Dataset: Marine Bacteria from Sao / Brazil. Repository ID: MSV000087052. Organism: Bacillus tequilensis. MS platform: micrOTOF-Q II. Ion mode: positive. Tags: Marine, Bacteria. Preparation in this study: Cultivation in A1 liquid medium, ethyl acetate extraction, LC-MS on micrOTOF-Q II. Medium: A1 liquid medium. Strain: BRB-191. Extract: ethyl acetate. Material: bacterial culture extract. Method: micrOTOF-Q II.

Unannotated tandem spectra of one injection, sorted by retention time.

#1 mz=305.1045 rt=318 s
# LOW ABUNDANCE (<15%)
278.113 123.082 97.005 124.086 122.069 260.084 287.143 110.076
# LESS ABUNDANT (15-50%)
277.115
# ABUNDANT (>50%)
305.109

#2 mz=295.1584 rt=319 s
# ABUNDANT (>50%)
120.080 293.149 121.043 145.081 161.103 148.062 93.069 123.084 105.064 91.052

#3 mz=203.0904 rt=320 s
# LESS ABUNDANT (15-50%)
116.056 129.052 104.053 120.048 117.063 103.051
# ABUNDANT (>50%)
127.048 121.025 115.052 109.038

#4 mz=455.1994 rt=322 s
# LOW ABUNDANCE (<15%)
453.198 261.119 106.052 307.121 288.133 436.131
# LESS ABUNDANT (15-50%)
291.132 324.167
# ABUNDANT (>50%)
323.158 455.204

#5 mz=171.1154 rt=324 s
# LESS ABUNDANT (15-50%)
114.086 115.056 109.008 97.063 153.032 104.057 168.069 91.052 111.054
# ABUNDANT (>50%)
95.057

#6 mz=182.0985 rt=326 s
# LESS ABUNDANT (15-50%)
104.056 108.078 103.064 107.062 123.076 121.070
# ABUNDANT (>50%)
95.057 94.060 122.069 105.070

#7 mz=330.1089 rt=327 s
# LOW ABUNDANCE (<15%)
107.070 281.120 158.069 124.094 320.033 314.111 300.087
# LESS ABUNDANT (15-50%)
131.063 312.139
# ABUNDANT (>50%)
130.064

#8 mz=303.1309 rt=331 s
# LOW ABUNDANCE (<15%)
277.107 266.096 284.108 123.079 115.057 261.129 288.081 103.053
# LESS ABUNDANT (15-50%)
286.122
# ABUNDANT (>50%)
285.121

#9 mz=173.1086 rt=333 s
# LESS ABUNDANT (15-50%)
130.058 103.056 142.075 131.053 117.056 133.050 96.056
# ABUNDANT (>50%)
95.055 115.052 91.053

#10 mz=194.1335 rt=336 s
# LESS ABUNDANT (15-50%)
115.051 96.079 133.062 89.036 134.079
# ABUNDANT (>50%)
135.090 120.050 105.055 107.055 94.059

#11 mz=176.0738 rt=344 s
# LOW ABUNDANCE (<15%)
133.052 130.062 161.048 103.054 102.046 106.043 176.071 132.045
# LESS ABUNDANT (15-50%)
105.041
# ABUNDANT (>50%)
104.048

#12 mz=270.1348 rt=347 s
# LOW ABUNDANCE (<15%)
125.079 110.059 111.072 95.079 115.051 123.070 138.092
# LESS ABUNDANT (15-50%)
140.103 139.095
# ABUNDANT (>50%)
124.074

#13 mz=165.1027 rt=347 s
# LOW ABUNDANCE (<15%)
94.059 133.072 121.069 103.049 135.085 105.076 118.046 119.056 145.090
# ABUNDANT (>50%)
107.048

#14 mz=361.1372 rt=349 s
# LOW ABUNDANCE (<15%)
344.163 97.030 108.051 359.175 100.074 342.146 182.070 181.087
# ABUNDANT (>50%)
361.141 107.046

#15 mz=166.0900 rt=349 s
# LOW ABUNDANCE (<15%)
133.076 108.072 94.070 105.054 149.061 96.043 104.061 98.075
# LESS ABUNDANT (15-50%)
121.066
# ABUNDANT (>50%)
107.048

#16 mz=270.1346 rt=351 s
# LOW ABUNDANCE (<15%)
111.063 110.056 125.078 123.074 138.087 94.058 106.062
# LESS ABUNDANT (15-50%)
139.098 140.105
# ABUNDANT (>50%)
124.074

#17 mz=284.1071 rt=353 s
# LESS ABUNDANT (15-50%)
130.066 268.130 267.119 123.075 282.138 266.076 132.080 107.054 118.063
# ABUNDANT (>50%)
265.097

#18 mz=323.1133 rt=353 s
# LESS ABUNDANT (15-50%)
142.065 110.060 321.130 291.141 290.113 306.124 264.120
# ABUNDANT (>50%)
130.060 304.109 307.110

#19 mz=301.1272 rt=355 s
# LOW ABUNDANCE (<15%)
115.056 103.051 283.107 131.069 286.113 299.131 104.054
# LESS ABUNDANT (15-50%)
285.118
# ABUNDANT (>50%)
130.064 284.102

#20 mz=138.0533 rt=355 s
# LOW ABUNDANCE (<15%)
94.067 109.073 92.044 95.907
# LESS ABUNDANT (15-50%)
96.042 121.044
# ABUNDANT (>50%)
120.041

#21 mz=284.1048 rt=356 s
# LESS ABUNDANT (15-50%)
103.047 110.056 195.091 121.063 264.129 107.046
# ABUNDANT (>50%)
130.066 265.101 267.093 268.119

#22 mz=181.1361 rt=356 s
# LESS ABUNDANT (15-50%)
163.124 122.079 109.080 117.057 130.064 148.096
# ABUNDANT (>50%)
137.106 121.076 135.091 94.060

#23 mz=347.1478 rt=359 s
# LOW ABUNDANCE (<15%)
287.113 270.118 329.133 328.158 345.150 284.097
# LESS ABUNDANT (15-50%)
269.106 268.097 130.063
# ABUNDANT (>50%)
347.148

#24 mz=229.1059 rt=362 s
# LESS ABUNDANT (15-50%)
182.086 113.068 155.074 181.076 128.059 116.059 211.088 107.063
# ABUNDANT (>50%)
115.052 154.061

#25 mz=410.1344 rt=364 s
# LOW ABUNDANCE (<15%)
279.134 392.185 269.078 408.133 110.054 394.131
# LESS ABUNDANT (15-50%)
277.135 368.226
# ABUNDANT (>50%)
278.097 123.077

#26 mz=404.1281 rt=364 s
# LOW ABUNDANCE (<15%)
402.180 386.134 374.128 123.085 176.090 86.097 109.044 260.086
# ABUNDANT (>50%)
288.083 270.076

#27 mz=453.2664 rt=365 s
# LOW ABUNDANCE (<15%)
451.187 392.195 317.158 274.117 266.133 110.070
# LESS ABUNDANT (15-50%)
291.133 147.094 113.072
# ABUNDANT (>50%)
323.157

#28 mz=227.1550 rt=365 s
# LESS ABUNDANT (15-50%)
104.044 182.080 140.049 114.076 128.064 117.069 154.074 94.063
# ABUNDANT (>50%)
113.076 115.054

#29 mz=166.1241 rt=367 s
# LESS ABUNDANT (15-50%)
108.069 106.066 91.049 149.112 110.071 133.071
# ABUNDANT (>50%)
123.091 92.045 121.076 107.062

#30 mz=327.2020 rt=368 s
# LESS ABUNDANT (15-50%)
147.082 110.102 132.068 105.064 307.115 283.107 131.057
# ABUNDANT (>50%)
325.134 282.111 106.059

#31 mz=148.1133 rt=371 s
# LOW ABUNDANCE (<15%)
92.049 91.035 103.053 103.129 120.099 89.029
# LESS ABUNDANT (15-50%)
132.062 105.048
# ABUNDANT (>50%)
104.047 131.061

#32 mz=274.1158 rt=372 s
# LOW ABUNDANCE (<15%)
115.052 96.039 256.112 195.096 117.057 272.106
# LESS ABUNDANT (15-50%)
255.108 131.066 103.053
# ABUNDANT (>50%)
130.063

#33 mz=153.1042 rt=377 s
# LESS ABUNDANT (15-50%)
94.059 122.081 93.039 119.060 136.089
# ABUNDANT (>50%)
120.063 123.091 107.053 135.091 108.069

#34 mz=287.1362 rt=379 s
# LOW ABUNDANCE (<15%)
130.055 119.060 197.086 267.094
# LESS ABUNDANT (15-50%)
270.131 271.138 285.149 110.061
# ABUNDANT (>50%)
269.120 287.139

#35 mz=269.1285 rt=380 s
# LESS ABUNDANT (15-50%)
109.101
# ABUNDANT (>50%)
130.058 142.068 115.051 267.127 141.056 121.095 124.068 96.045 110.094

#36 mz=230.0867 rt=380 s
# LESS ABUNDANT (15-50%)
93.056 103.054 115.056 117.065 107.074
# ABUNDANT (>50%)
91.051 120.079 121.077 155.062 128.056

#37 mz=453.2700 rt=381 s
# LOW ABUNDANCE (<15%)
181.131 451.160
# LESS ABUNDANT (15-50%)
153.138 111.089 136.112 126.121 96.040
# ABUNDANT (>50%)
124.111 227.141 114.078

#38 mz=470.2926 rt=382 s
# LOW ABUNDANCE (<15%)
131.066 227.136 111.090 124.111 153.143 136.114 244.104 228.147
# LESS ABUNDANT (15-50%)
114.083
# ABUNDANT (>50%)
130.066

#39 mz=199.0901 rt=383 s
# LESS ABUNDANT (15-50%)
129.043 126.046 117.059 146.059 103.050
# ABUNDANT (>50%)
127.051 128.055 154.063 181.077 155.060

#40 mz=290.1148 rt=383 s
# LESS ABUNDANT (15-50%)
270.118 91.049 123.078 256.096 273.132 115.044 103.053
# ABUNDANT (>50%)
272.129 110.059 288.146

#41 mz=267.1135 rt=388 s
# LESS ABUNDANT (15-50%)
121.067 103.051 114.060 142.057 160.102 139.079 106.064 105.067 130.059
# ABUNDANT (>50%)
115.057

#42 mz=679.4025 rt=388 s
# ABUNDANT (>50%)
454.178 453.292 268.112 676.268 456.291 572.399 227.131 307.168 394.136 452.198

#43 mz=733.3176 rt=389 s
# LOW ABUNDANCE (<15%)
299.063 489.179 505.181 364.082
# LESS ABUNDANT (15-50%)
524.187 508.182 548.208 525.195
# ABUNDANT (>50%)
506.182 507.189

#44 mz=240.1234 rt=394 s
# LOW ABUNDANCE (<15%)
145.065 146.061 156.064 118.062
# LESS ABUNDANT (15-50%)
181.079 127.051 128.048 106.065
# ABUNDANT (>50%)
154.066 155.064

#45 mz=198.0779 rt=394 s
# LESS ABUNDANT (15-50%)
117.057 154.065 120.045 155.061 134.064 129.041
# ABUNDANT (>50%)
109.056 138.053 127.049 128.053

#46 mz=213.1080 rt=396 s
# LOW ABUNDANCE (<15%)
129.057
# LESS ABUNDANT (15-50%)
95.055 195.092 140.053 116.054 167.069 154.064 128.051 155.068
# ABUNDANT (>50%)
115.057

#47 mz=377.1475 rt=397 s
# LOW ABUNDANCE (<15%)
375.156 119.062 359.155 259.092 358.124 300.110 106.063 318.154 117.056
# ABUNDANT (>50%)
377.152

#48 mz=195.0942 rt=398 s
# ABUNDANT (>50%)
107.067 93.054 122.066 94.059 121.073 89.033 135.090 104.046 120.045 106.063

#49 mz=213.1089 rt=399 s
# LESS ABUNDANT (15-50%)
167.075 195.093 141.066 154.063 117.056 127.054 155.066 128.052 168.081
# ABUNDANT (>50%)
115.053

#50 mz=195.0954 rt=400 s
# LESS ABUNDANT (15-50%)
104.043 121.074 115.056 95.063 107.057 105.034 93.054
# ABUNDANT (>50%)
94.061 122.062 135.089

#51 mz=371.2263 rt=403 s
# LESS ABUNDANT (15-50%)
263.097 107.049 313.125 351.201 289.086 123.072
# ABUNDANT (>50%)
335.104 369.166 356.101 353.145

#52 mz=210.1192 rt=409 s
# LOW ABUNDANCE (<15%)
95.045 152.081 136.050 92.054 108.059 120.052
# LESS ABUNDANT (15-50%)
107.049
# ABUNDANT (>50%)
151.076 119.048 91.050

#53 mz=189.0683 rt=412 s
# LOW ABUNDANCE (<15%)
129.052 115.047 90.041
# LESS ABUNDANT (15-50%)
89.033 117.051 91.051 118.067 172.039 104.052
# ABUNDANT (>50%)
116.047

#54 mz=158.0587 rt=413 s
# LOW ABUNDANCE (<15%)
129.886 129.995
# LESS ABUNDANT (15-50%)
128.045 117.054 131.066 101.017
# ABUNDANT (>50%)
103.051 130.065 129.049 102.043

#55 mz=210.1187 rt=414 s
# LOW ABUNDANCE (<15%)
95.045 152.079 136.051 108.055 92.054 120.052
# LESS ABUNDANT (15-50%)
107.048
# ABUNDANT (>50%)
151.076 91.050 119.048

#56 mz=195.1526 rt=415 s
# LOW ABUNDANCE (<15%)
109.079 110.084 95.064 149.102 122.082
# LESS ABUNDANT (15-50%)
136.096 121.074 137.104
# ABUNDANT (>50%)
135.090 94.061

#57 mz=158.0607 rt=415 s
# LOW ABUNDANCE (<15%)
115.050 141.050 117.069 140.060 104.049 89.036
# LESS ABUNDANT (15-50%)
103.049 128.051
# ABUNDANT (>50%)
130.063 102.041

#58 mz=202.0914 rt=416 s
# LOW ABUNDANCE (<15%)
142.064 131.066 160.081 118.057
# LESS ABUNDANT (15-50%)
116.056 143.070 103.051
# ABUNDANT (>50%)
115.052 130.064 117.058

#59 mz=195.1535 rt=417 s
# LOW ABUNDANCE (<15%)
110.090 122.071 123.088 108.079
# LESS ABUNDANT (15-50%)
136.101 121.073 137.104 109.075
# ABUNDANT (>50%)
135.092 94.062

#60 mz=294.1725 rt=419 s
# LOW ABUNDANCE (<15%)
134.062 152.068 275.087 138.087 276.121 107.048 158.071 123.069 124.069
# ABUNDANT (>50%)
294.170

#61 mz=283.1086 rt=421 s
# LOW ABUNDANCE (<15%)
264.110 281.174 115.056 138.083 91.047 268.116 265.128 94.059 266.108
# ABUNDANT (>50%)
267.111

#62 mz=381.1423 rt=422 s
# LOW ABUNDANCE (<15%)
364.143 379.155 107.053 277.097 289.095 305.103 310.119 362.149
# LESS ABUNDANT (15-50%)
363.136
# ABUNDANT (>50%)
381.148

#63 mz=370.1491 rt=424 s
# LOW ABUNDANCE (<15%)
336.155 298.119 286.110 352.142
# LESS ABUNDANT (15-50%)
368.161 132.040 351.138 354.184 117.056
# ABUNDANT (>50%)
136.059

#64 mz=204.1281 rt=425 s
# LOW ABUNDANCE (<15%)
146.055 117.064 118.061 148.059
# LESS ABUNDANT (15-50%)
119.028 143.071 102.049 115.047 130.068
# ABUNDANT (>50%)
136.060

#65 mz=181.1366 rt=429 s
# LOW ABUNDANCE (<15%)
95.059 94.061 133.075
# LESS ABUNDANT (15-50%)
123.089 163.122 139.087 107.060
# ABUNDANT (>50%)
121.075 115.053 122.082

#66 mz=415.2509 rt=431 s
# ABUNDANT (>50%)
103.056 396.123 305.066 397.172 398.175 385.171 292.096 317.207 121.052 255.151

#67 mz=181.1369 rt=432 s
# LOW ABUNDANCE (<15%)
139.084 94.061 95.057 133.075
# LESS ABUNDANT (15-50%)
123.089 115.054 163.124 107.062
# ABUNDANT (>50%)
121.074 122.082

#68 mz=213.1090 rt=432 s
# LOW ABUNDANCE (<15%)
116.054 195.097 141.056 167.069 113.037 142.063
# LESS ABUNDANT (15-50%)
140.050
# ABUNDANT (>50%)
115.053

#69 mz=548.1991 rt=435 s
# LESS ABUNDANT (15-50%)
545.254
# ABUNDANT (>50%)
288.130 291.238 270.106 290.123 335.083 273.115 286.076 309.092 397.106

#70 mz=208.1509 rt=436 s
# LOW ABUNDANCE (<15%)
119.057 108.070 134.083 91.047 117.053
# LESS ABUNDANT (15-50%)
121.073 122.081 125.068
# ABUNDANT (>50%)
133.074 149.106

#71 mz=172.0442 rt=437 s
# LOW ABUNDANCE (<15%)
114.156
# LESS ABUNDANT (15-50%)
113.035 146.057 94.057 98.003 95.065 103.044
# ABUNDANT (>50%)
112.017 115.051 126.036

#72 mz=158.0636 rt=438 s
# LOW ABUNDANCE (<15%)
118.071
# LESS ABUNDANT (15-50%)
105.052 115.043 128.078 131.089
# ABUNDANT (>50%)
130.059 103.044 102.038

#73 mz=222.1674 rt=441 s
# LOW ABUNDANCE (<15%)
109.078 93.054 164.120 96.066
# LESS ABUNDANT (15-50%)
94.059 133.071 139.090
# ABUNDANT (>50%)
122.083 121.076 163.123

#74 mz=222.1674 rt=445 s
# LESS ABUNDANT (15-50%)
123.087 116.055 104.046 118.059 107.059 133.075 117.052
# ABUNDANT (>50%)
122.081 163.124 121.073

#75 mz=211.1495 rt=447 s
# LOW ABUNDANCE (<15%)
183.149 109.089 151.076 137.077
# LESS ABUNDANT (15-50%)
98.054 115.054 138.127 154.071 91.048
# ABUNDANT (>50%)
114.089

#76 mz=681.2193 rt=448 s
# LOW ABUNDANCE (<15%)
324.112 259.090 288.089
# LESS ABUNDANT (15-50%)
287.080 341.117 306.091 261.097 262.090
# ABUNDANT (>50%)
305.091 323.104

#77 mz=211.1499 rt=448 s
# LOW ABUNDANCE (<15%)
125.068 112.026 108.082 110.059
# LESS ABUNDANT (15-50%)
98.053 138.126 211.147 115.058 154.074
# ABUNDANT (>50%)
114.090

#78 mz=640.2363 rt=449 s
# LOW ABUNDANCE (<15%)
306.097 259.083 324.110 262.090
# LESS ABUNDANT (15-50%)
300.135 287.079 341.111 261.095
# ABUNDANT (>50%)
305.093 323.100

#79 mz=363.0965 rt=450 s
# ABUNDANT (>50%)
361.153 346.163 287.112 326.105 123.081 347.152 118.065 141.096 107.080 115.057

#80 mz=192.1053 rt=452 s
# LOW ABUNDANCE (<15%)
134.068 106.071 94.038 104.057 131.049
# LESS ABUNDANT (15-50%)
103.052 115.052 107.049
# ABUNDANT (>50%)
133.064 105.069

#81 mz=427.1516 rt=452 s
# LOW ABUNDANCE (<15%)
136.057 268.102 425.199 409.135 266.102 393.128 320.150 105.068
# ABUNDANT (>50%)
427.154 265.096

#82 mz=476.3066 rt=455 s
# LOW ABUNDANCE (<15%)
415.253 285.128 327.198 476.309 371.233 309.189 283.162
# LESS ABUNDANT (15-50%)
133.084 460.283
# ABUNDANT (>50%)
459.278

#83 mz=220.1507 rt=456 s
# LOW ABUNDANCE (<15%)
136.093 98.055 120.067 125.067 108.059 133.068 94.060 118.061
# LESS ABUNDANT (15-50%)
107.061
# ABUNDANT (>50%)
135.090

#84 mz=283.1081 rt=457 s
# LOW ABUNDANCE (<15%)
193.079 253.103
# LESS ABUNDANT (15-50%)
115.055 142.062 264.100 140.049 265.098 266.131
# ABUNDANT (>50%)
267.113 124.072

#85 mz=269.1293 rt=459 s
# LOW ABUNDANCE (<15%)
122.062 131.065 105.061 104.056 94.058 123.064 133.058
# LESS ABUNDANT (15-50%)
269.130 103.053
# ABUNDANT (>50%)
130.064

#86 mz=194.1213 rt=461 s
# LOW ABUNDANCE (<15%)
91.051
# LESS ABUNDANT (15-50%)
107.047 106.072 104.054 115.057 134.067
# ABUNDANT (>50%)
121.063 133.064 105.068 103.052

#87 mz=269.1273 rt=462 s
# LOW ABUNDANCE (<15%)
252.086 122.055
# LESS ABUNDANT (15-50%)
94.064 123.064 267.123 105.061 91.053
# ABUNDANT (>50%)
130.063 269.126 103.056

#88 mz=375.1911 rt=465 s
# LOW ABUNDANCE (<15%)
243.156 358.112 91.049 110.057 119.045 332.098 355.130
# LESS ABUNDANT (15-50%)
373.164 147.103
# ABUNDANT (>50%)
375.189

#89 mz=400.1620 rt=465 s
# LOW ABUNDANCE (<15%)
398.187 383.167 381.153 382.161 288.071 265.087 398.328
# LESS ABUNDANT (15-50%)
105.070 133.066
# ABUNDANT (>50%)
400.166

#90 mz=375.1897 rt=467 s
# LOW ABUNDANCE (<15%)
358.147 336.119 355.180 356.111 345.145 324.118
# LESS ABUNDANT (15-50%)
147.089 373.173 243.150
# ABUNDANT (>50%)
375.187

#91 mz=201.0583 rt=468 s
# LESS ABUNDANT (15-50%)
109.042 91.052 103.052 105.056 116.053 142.067 131.064 107.055 101.027
# ABUNDANT (>50%)
115.051

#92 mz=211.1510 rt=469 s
# LOW ABUNDANCE (<15%)
183.150 155.157 154.077 110.057 127.086 125.069 115.088
# LESS ABUNDANT (15-50%)
138.128
# ABUNDANT (>50%)
114.090 98.055

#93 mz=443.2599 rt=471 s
# LESS ABUNDANT (15-50%)
275.151 233.123 364.119 441.202 265.113 95.009 426.120 107.047
# ABUNDANT (>50%)
269.098 274.156

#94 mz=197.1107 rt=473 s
# LESS ABUNDANT (15-50%)
109.054 108.043 155.066 106.058 122.072 128.053 151.120 108.086
# ABUNDANT (>50%)
154.067 115.053

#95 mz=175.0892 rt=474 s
# LOW ABUNDANCE (<15%)
115.058 117.077 144.065 116.040 132.051
# LESS ABUNDANT (15-50%)
130.072 131.061 104.058 102.038
# ABUNDANT (>50%)
103.050

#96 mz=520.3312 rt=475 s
# LOW ABUNDANCE (<15%)
504.319 505.312 520.333 311.105 415.254 353.220 310.101
# LESS ABUNDANT (15-50%)
459.274 133.089
# ABUNDANT (>50%)
503.308

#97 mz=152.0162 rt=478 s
# LESS ABUNDANT (15-50%)
108.069 125.007 95.997 94.032 95.068 135.087 107.020 136.092
# ABUNDANT (>50%)
152.019 97.005

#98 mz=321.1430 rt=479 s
# LOW ABUNDANCE (<15%)
148.098 301.139 107.067 302.136 120.073 132.070 269.110
# LESS ABUNDANT (15-50%)
321.142 319.143
# ABUNDANT (>50%)
147.090

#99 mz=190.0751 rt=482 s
# LESS ABUNDANT (15-50%)
106.046 104.023 134.033 115.051 105.045 117.050 131.045 123.022 133.031
# ABUNDANT (>50%)
103.017

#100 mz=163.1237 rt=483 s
# LESS ABUNDANT (15-50%)
121.074 136.100 107.057 95.013 106.064 131.058 123.086 119.057
# ABUNDANT (>50%)
105.069 94.059

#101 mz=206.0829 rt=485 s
# LESS ABUNDANT (15-50%)
133.080 104.044 103.049 159.083 108.062 107.064 86.054
# ABUNDANT (>50%)
106.061 116.046 105.044

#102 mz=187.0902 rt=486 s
# LESS ABUNDANT (15-50%)
104.043 114.095 103.041 187.086 145.081 159.087
# ABUNDANT (>50%)
115.053 116.049 117.055 142.083

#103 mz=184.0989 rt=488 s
# LOW ABUNDANCE (<15%)
130.063 128.953 142.072
# LESS ABUNDANT (15-50%)
123.078 139.078 115.050 141.086 96.078 105.067
# ABUNDANT (>50%)
95.081

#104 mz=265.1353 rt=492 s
# LESS ABUNDANT (15-50%)
115.055 117.052 104.043 91.047 132.085 143.065 120.062 146.056
# ABUNDANT (>50%)
263.122 106.059

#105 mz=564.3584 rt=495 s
# LOW ABUNDANCE (<15%)
538.205 503.321 133.080 319.072 562.250 415.257
# LESS ABUNDANT (15-50%)
564.360 548.339 356.073
# ABUNDANT (>50%)
547.330

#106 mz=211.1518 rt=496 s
# LOW ABUNDANCE (<15%)
211.149 127.086 110.060 154.073 183.149 115.083 139.130
# LESS ABUNDANT (15-50%)
138.126
# ABUNDANT (>50%)
98.056 114.090

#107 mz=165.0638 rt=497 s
# LESS ABUNDANT (15-50%)
103.043 139.076 106.069 107.061 94.057 149.041 118.038 149.097 110.074
# ABUNDANT (>50%)
105.065

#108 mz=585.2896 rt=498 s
# LOW ABUNDANCE (<15%)
257.094 335.149 282.115 583.164 283.106 300.083 301.122 306.100 274.109
# ABUNDANT (>50%)
585.289

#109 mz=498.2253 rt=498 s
# LOW ABUNDANCE (<15%)
367.187 496.214 291.137 348.183 318.135 352.118 274.122 284.088
# LESS ABUNDANT (15-50%)
288.123
# ABUNDANT (>50%)
366.180

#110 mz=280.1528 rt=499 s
# LOW ABUNDANCE (<15%)
110.065 262.143 263.137 99.076 278.186 265.131 103.052 106.064 117.050
# ABUNDANT (>50%)
280.149

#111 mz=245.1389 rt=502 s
# LOW ABUNDANCE (<15%)
121.081 153.067 125.070 137.070 104.055 131.048
# LESS ABUNDANT (15-50%)
103.052 154.073 98.053
# ABUNDANT (>50%)
120.080

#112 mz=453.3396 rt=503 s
# LOW ABUNDANCE (<15%)
120.077 435.179 451.204 437.163 436.334 105.075 436.168
# LESS ABUNDANT (15-50%)
435.324 100.110
# ABUNDANT (>50%)
453.343

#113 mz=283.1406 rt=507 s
# LOW ABUNDANCE (<15%)
140.052 268.119 281.136 265.143 264.107 263.133 105.069 143.071
# LESS ABUNDANT (15-50%)
100.035
# ABUNDANT (>50%)
267.113

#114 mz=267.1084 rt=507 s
# LESS ABUNDANT (15-50%)
115.049 111.074 193.086 247.093 164.081
# ABUNDANT (>50%)
265.098 124.069 150.090 118.062 106.057

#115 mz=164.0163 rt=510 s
# LESS ABUNDANT (15-50%)
92.046 103.055 136.032 110.056 147.087 95.034 123.062
# ABUNDANT (>50%)
105.075 91.048 94.059

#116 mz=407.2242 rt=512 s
# LOW ABUNDANCE (<15%)
256.143 364.221 388.166 130.063 348.152 335.132 387.149
# LESS ABUNDANT (15-50%)
391.202
# ABUNDANT (>50%)
407.225 390.204

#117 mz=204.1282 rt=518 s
# LESS ABUNDANT (15-50%)
118.063 105.060 148.071 147.117 149.086 131.070 102.054 115.049
# ABUNDANT (>50%)
136.057 103.057

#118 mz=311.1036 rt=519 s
# LOW ABUNDANCE (<15%)
247.090 110.095 309.092 249.101 106.058 248.089 309.218 118.066
# LESS ABUNDANT (15-50%)
276.085
# ABUNDANT (>50%)
275.080
